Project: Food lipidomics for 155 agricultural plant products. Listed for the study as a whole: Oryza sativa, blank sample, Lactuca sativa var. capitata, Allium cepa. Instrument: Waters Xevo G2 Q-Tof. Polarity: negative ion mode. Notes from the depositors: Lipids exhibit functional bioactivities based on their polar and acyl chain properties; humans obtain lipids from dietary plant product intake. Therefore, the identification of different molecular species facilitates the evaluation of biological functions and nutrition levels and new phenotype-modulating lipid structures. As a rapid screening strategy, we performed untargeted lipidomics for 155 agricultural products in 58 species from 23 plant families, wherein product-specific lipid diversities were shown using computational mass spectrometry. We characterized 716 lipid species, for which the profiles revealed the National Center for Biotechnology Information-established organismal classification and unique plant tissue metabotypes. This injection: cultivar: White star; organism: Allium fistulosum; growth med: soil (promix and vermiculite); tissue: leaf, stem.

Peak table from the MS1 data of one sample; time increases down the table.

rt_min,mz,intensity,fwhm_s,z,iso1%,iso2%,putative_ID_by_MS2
0.08,210.951,8.4e2,2,-,-,-,
0.13,219.849,1.2e3,2,-,-,-,
0.17,219.847,1.0e3,4,-,-,-,
0.18,210.947,1.8e3,1,-,-,-,
0.23,278.848,1.7e3,2,-,-,-,
0.23,146.967,1.2e3,2,-,-,-,
0.23,354.836,2.0e3,2,-,-,-,
0.23,356.836,1.7e3,3,-,-,-,
0.23,280.850,1.5e3,2,-,-,-,
0.24,380.855,1.4e3,3,-,-,-,
0.25,355.103,9.1e3,4,1,20,-,
0.25,341.109,6.5e3,5,-,-,-,
0.25,325.093,4.2e3,3,-,-,-,
0.25,382.854,1.9e3,3,1,14,-,
0.25,380.850,1.4e3,3,-,-,-,
0.26,517.155,2.5e3,3,1,16,-,
0.26,101.025,1.6e3,5,-,-,-,
0.26,193.053,1.4e3,4,-,-,-,
0.27,312.123,3.0e3,5,1,20,-,
0.27,247.028,1.2e3,6,-,-,-,
0.27,161.047,1.2e3,5,-,-,-,
0.27,387.112,9.2e2,4,-,-,-,
0.27,158.975,9.1e2,3,-,-,-,
0.28,113.025,2.7e3,4,-,-,-,
0.28,143.034,1.6e3,4,-,-,-,
0.28,329.102,1.2e3,3,-,-,-,
0.29,112.989,2.7e3,5,-,-,-,
0.29,431.191,2.3e3,6,1,31,-,
0.29,415.197,1.6e3,6,-,-,-,
0.29,245.014,1.3e3,5,-,-,-,
0.29,219.049,9.5e2,5,-,-,-,
0.29,173.010,6.3e3,5,-,-,-,
0.29,142.999,4.3e3,5,-,-,-,
0.29,367.104,1.6e3,3,-,-,-,
0.29,263.025,1.3e3,3,-,-,-,
0.30,174.017,3.5e3,5,-,-,-,
0.30,136.974,2.4e3,6,-,-,-,
0.30,367.109,1.5e3,3,-,-,-,
0.32,175.024,1.9e3,5,-,-,-,
0.32,377.078,1.2e3,2,-,-,-,
0.32,447.092,8.6e2,3,-,-,-,
0.33,342.135,8.4e2,5,-,-,-,
0.35,117.018,9.1e2,2,-,-,-,
0.37,197.808,8.6e2,2,-,-,-,
0.41,146.939,2.0e3,2,-,-,-,
0.41,190.930,1.5e3,2,-,-,-,
0.41,336.858,1.2e3,1,-,-,-,
0.41,178.979,9.9e2,3,-,-,-,
0.41,102.949,1.0e3,3,-,-,-,
0.41,249.976,9.6e2,1,-,-,-,
0.42,190.927,1.4e3,2,-,-,-,
0.42,206.975,1.5e3,3,-,-,-,
0.42,180.922,1.1e3,4,-,-,-,
0.42,134.865,8.5e2,3,-,-,-,
0.43,210.952,1.0e3,4,-,-,-,
0.45,161.011,9.2e2,8,-,-,-,
0.47,429.093,1.2e3,8,-,-,-,
0.47,127.022,1.0e3,4,-,-,-,
0.49,221.843,9.4e2,3,-,-,-,
0.52,362.981,9.7e2,4,-,-,-,
0.60,109.041,1.3e3,2,-,-,-,
0.61,180.840,1.5e3,3,-,-,-,
0.63,221.844,1.2e3,3,-,-,-,
0.63,219.847,1.4e3,18,-,-,-,
0.66,252.999,9.2e2,2,-,-,-,
0.69,178.843,1.8e3,22,-,-,-,
0.88,178.842,2.0e3,3,-,-,-,
0.90,239.067,9.2e2,2,-,-,-,
0.96,265.146,1.3e3,3,1,9,-,
0.96,221.843,1.0e3,3,-,-,-,
1.01,221.847,1.1e3,2,-,-,-,
1.04,176.844,1.5e3,29,-,-,-,
1.06,178.842,2.1e3,15,-,-,-,
1.07,320.717,1.2e3,2,-,-,-,
1.07,180.842,1.0e3,6,-,-,-,
1.10,180.838,1.0e3,4,-,-,-,
1.13,221.843,9.2e2,8,-,-,-,
1.26,180.840,1.2e3,11,-,-,-,
1.26,311.169,9.9e2,3,-,-,-,
1.29,158.969,8.8e2,2,-,-,-,
1.32,1059.542,2.0e3,6,1,62,-,
1.32,1049.522,8.8e2,1,-,-,-,
1.35,914.487,2.8e3,6,-,-,-,
1.35,903.455,1.4e3,6,-,-,-,
1.36,930.479,1.9e3,3,-,-,-,
1.36,100.932,8.6e2,2,1,14,-,
1.36,913.481,5.0e3,6,-,-,-,
1.37,931.477,9.7e2,6,1,21,-,
1.38,915.491,8.6e2,7,-,-,-,
1.40,899.470,1.1e3,5,-,-,-,
1.42,219.845,1.6e3,6,-,-,-,
1.43,180.839,1.1e3,19,-,-,-,
1.44,221.842,1.2e3,4,-,-,-,
1.49,559.317,1.5e3,3,-,-,-,
1.51,559.311,1.8e3,1,1,35,-,
1.53,325.184,1.9e3,3,1,15,-,
1.53,219.844,1.5e3,9,-,-,-,
1.58,564.330,1.4e3,6,1,33,-,
1.60,477.283,1.7e3,5,-,-,-,
1.61,476.279,6.7e3,5,-,-,-,C23H44NO7P [M-H]-
